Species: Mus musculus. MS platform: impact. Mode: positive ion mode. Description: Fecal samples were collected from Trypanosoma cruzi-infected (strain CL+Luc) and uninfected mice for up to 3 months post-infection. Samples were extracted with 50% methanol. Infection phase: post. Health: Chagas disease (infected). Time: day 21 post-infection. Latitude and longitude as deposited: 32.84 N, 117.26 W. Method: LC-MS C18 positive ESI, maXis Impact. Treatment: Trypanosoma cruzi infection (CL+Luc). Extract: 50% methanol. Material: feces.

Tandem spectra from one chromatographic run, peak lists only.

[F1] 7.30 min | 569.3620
103.0448 2
117.0966 4
126.0291 1
165.0951 3
175.1389 2
255.1631 1
303.1443 1
313.1975 1
361.1893 2
389.2502 1
419.2258 2
477.2716 2
533.3536 2
533.8541 2
535.3106 1
540.3591 2
540.8655 2
569.3627 100

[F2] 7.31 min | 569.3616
81.0379 1
87.0492 1
103.0455 1
117.0961 3
131.0763 1
165.0954 4
175.1389 2
233.1805 1
313.2020 1
361.1883 1
419.2251 2
533.3456 1
533.8582 1
535.3093 1
540.3624 2
540.8592 2
567.3528 1
569.3616 100

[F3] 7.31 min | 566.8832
103.0437 32
117.0978 75
131.0764 33
147.0697 31
157.1253 29
165.0965 100
175.1367 76
313.2041 30
361.1861 40
389.2570 38
419.2262 79
477.2718 27
533.3562 38
535.3091 40
540.3594 73
540.8773 30
563.3716 43
564.3737 26

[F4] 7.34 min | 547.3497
103.0447 2
104.1138 2
117.0967 2
175.1376 2
184.0791 4
313.2029 1
375.2041 1
433.2423 1
487.2823 3
488.2877 1
491.2823 1
505.3324 2
511.3316 1
518.3431 2
519.3310 1
523.3364 1
545.3684 1
547.3484 100

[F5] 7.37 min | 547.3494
103.0442 2
104.1119 3
117.0971 2
146.9855 2
184.0780 6
216.1121 2
255.1568 2
341.3055 2
375.2009 2
429.2827 2
433.2350 2
487.2766 3
518.3441 3
518.8430 2
519.3410 2
523.3356 3
545.3445 3
547.3493 100

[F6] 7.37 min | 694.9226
99.0864 21
115.0819 13
117.0961 34
131.0762 45
157.1248 17
175.1388 24
210.0470 29
224.0636 21
233.1810 18
322.0964 20
380.1364 30
438.1805 44
496.2232 43
574.3904 14
612.4156 18
657.4133 19
693.3624 14
694.9241 100

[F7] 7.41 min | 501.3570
117.0943 1
131.0761 1
159.1250 1
467.3115 6
467.8140 2
498.3670 3
499.2537 1
499.2966 2
499.3771 16
501.3564 100

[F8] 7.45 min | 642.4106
81.0375 1
99.0860 1
103.0453 2
103.0814 1
117.0963 4
131.0756 8
165.0965 4
175.1370 4
333.1551 2
343.2235 2
346.2796 2
469.3694 6
470.3707 1
606.3958 8
606.8975 8
607.3953 2
613.4035 2
642.4083 100

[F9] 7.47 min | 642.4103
103.0442 1
117.0969 5
131.0755 5
165.0948 2
175.1378 3
233.1806 3
333.1582 2
371.2462 1
391.1921 1
469.3682 1
565.3209 1
606.3983 4
606.8981 2
607.3963 1
613.4052 3
613.9061 2
623.3567 1
642.4090 100

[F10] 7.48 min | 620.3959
103.0448 1
103.0802 1
117.0965 4
131.0747 3
175.1382 3
186.1252 1
313.2000 1
321.2415 1
333.2456 1
389.2585 1
540.0108 1
584.3834 4
584.8901 3
585.3871 1
591.3937 2
591.8917 2
618.3992 1
620.3956 100

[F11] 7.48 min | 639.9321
99.0873 24
103.0456 48
117.0969 100
131.0770 48
157.1278 29
165.0970 36
175.1373 64
186.1290 23
233.1772 33
313.2019 28
449.2350 33
606.3975 39
606.9034 24
613.4059 53
613.9075 33
623.3629 25
636.4180 59
636.9250 29

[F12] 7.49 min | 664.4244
103.0451 2
117.0966 5
131.0748 2
133.0903 2
157.1091 2
175.1380 3
186.1287 2
233.1755 2
313.2019 1
377.1777 1
435.2211 2
493.2635 2
609.3479 2
628.4077 2
635.4172 2
635.9161 2
661.4551 2
664.4208 100

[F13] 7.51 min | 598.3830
99.0872 1
103.0453 1
117.0969 5
131.0755 2
175.1372 2
233.1780 1
313.2031 1
331.2115 1
361.1890 1
389.2556 1
419.2269 1
477.2725 1
535.3140 2
562.3751 2
569.3768 2
569.8815 2
593.3589 1
598.3828 100

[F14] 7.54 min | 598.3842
103.0446 1
115.0795 1
117.0967 4
157.1079 1
175.1387 1
186.1309 1
233.1793 1
361.1871 1
389.2491 1
419.2264 1
477.2697 1
535.3085 1
569.3783 2
569.8867 1
593.3497 2
595.4631 2
596.4590 1
598.3833 100

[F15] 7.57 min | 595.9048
103.0440 38
117.0963 100
157.1104 31
157.1243 33
175.1364 82
205.1154 29
303.1472 24
311.2258 49
361.1876 46
419.2262 74
477.2668 45
535.3105 37
569.3777 74
569.8863 49
592.3966 43
592.8994 31
593.3472 42
594.3522 38

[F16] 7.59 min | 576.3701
87.0486 2
103.0435 2
115.0805 3
117.0957 3
121.1062 1
175.1382 2
217.1989 2
235.2068 2
237.2287 1
269.2567 1
375.1984 2
433.2398 2
491.2771 2
540.3594 1
547.3581 2
547.8718 2
548.3763 1
576.3690 100

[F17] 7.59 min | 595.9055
103.0448 37
117.0978 71
175.1372 35
233.1778 17
303.1473 18
309.2425 100
310.2457 33
311.2202 19
361.1843 38
389.2601 24
419.2276 37
477.2760 30
535.3074 21
562.3674 24
569.3853 21
592.3943 26
592.8958 28
593.3562 27

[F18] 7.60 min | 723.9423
115.0832 13
117.0966 42
131.0763 20
157.1076 12
175.1377 25
186.1278 18
210.0478 15
224.0599 20
233.1802 12
313.2011 17
380.1397 33
389.2533 14
438.1781 55
496.2203 45
554.2607 25
603.4095 14
612.3014 13
723.9442 100

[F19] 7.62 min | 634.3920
103.0809 4
117.0975 4
131.0758 32
175.1385 2
189.1184 3
233.1782 2
247.1631 2
259.1410 2
327.1808 3
598.3844 20
598.8866 16
599.3834 4
599.8876 2
605.3869 2
631.3800 3
631.4370 2
631.8834 2
634.3939 100

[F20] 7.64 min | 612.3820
99.0859 2
103.0445 2
103.0820 4
117.0961 2
131.0760 21
175.1369 2
189.1182 2
230.1241 2
403.2419 1
547.3672 2
576.3718 21
576.8734 16
577.3719 7
577.8723 2
609.3709 3
609.8738 2
610.4009 2
612.3812 100

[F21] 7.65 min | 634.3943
99.0873 3
103.0814 3
115.0790 2
117.0977 4
131.0758 19
132.0777 2
175.1324 2
189.1162 2
193.1191 2
569.3830 2
598.3823 27
598.8822 14
599.3897 4
599.8948 2
631.3591 2
631.3962 3
632.4178 3
634.3945 100

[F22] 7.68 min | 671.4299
99.0859 1
103.0455 1
117.0969 4
131.0762 4
157.1297 2
175.1378 5
233.1792 2
313.2032 2
333.1563 1
357.2450 2
391.1963 1
447.2937 1
449.2390 1
623.3619 1
635.4162 3
635.9221 2
642.4296 2
671.4296 100

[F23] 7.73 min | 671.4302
103.0446 2
117.0973 6
157.1278 1
175.1380 5
186.1280 2
233.1783 2
313.2021 2
331.2104 2
333.1574 2
348.2906 3
389.2511 2
391.1966 2
449.2367 2
507.2792 2
565.3239 2
623.3601 2
642.4278 2
671.4288 100

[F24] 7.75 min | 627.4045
87.0499 1
99.0855 1
103.0454 3
117.0966 4
157.1078 2
157.1272 1
175.1378 3
233.1803 1
313.2001 2
335.1924 1
361.1856 2
419.2294 2
477.2758 1
535.3103 2
593.3530 1
598.3973 2
598.8910 1
627.4025 100

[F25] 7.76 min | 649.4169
103.0456 3
117.0959 5
175.1394 4
233.1790 2
313.2018 2
335.2576 10
336.2620 2
347.1722 2
389.2549 2
405.2096 2
463.2566 2
471.3849 2
521.2957 2
579.3328 2
620.4148 3
620.9194 3
637.3777 2
649.4148 100

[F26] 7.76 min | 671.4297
87.0504 1
115.0828 2
117.0967 5
131.0758 3
157.1098 2
175.1369 4
186.1284 1
233.1787 1
313.1980 1
331.2157 2
333.1542 2
389.2454 1
391.2000 2
565.3218 3
623.3632 2
642.4239 2
642.9262 2
671.4291 100

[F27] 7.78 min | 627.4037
99.0863 2
103.0450 2
117.0961 3
131.0751 1
175.1399 3
186.1281 1
263.2433 2
313.2035 1
335.1932 2
361.1857 2
389.2543 2
419.2266 2
447.2957 1
477.2687 2
535.3091 2
593.3533 2
598.4045 3
627.4038 100

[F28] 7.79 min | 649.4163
117.0955 5
131.0759 4
175.1383 4
335.2593 100
336.2621 22
649.4164 81

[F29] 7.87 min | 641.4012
86.1043 3
103.0800 5
117.0954 7
131.0755 23
132.0776 4
175.1416 5
189.1226 4
255.1653 5
331.2275 17
332.0932 4
332.2300 6
335.2590 3
605.3909 21
605.8881 20
606.3922 6
638.3981 5
639.4110 4
641.4017 100

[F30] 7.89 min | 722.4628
87.0509 1
99.0851 2
117.0965 8
157.1091 2
157.1285 2
175.1380 4
186.1277 2
233.1780 2
291.2232 1
313.2029 2
389.2551 2
435.2210 2
493.2633 2
551.3071 2
609.3481 2
667.3870 2
693.4617 2
722.4642 100
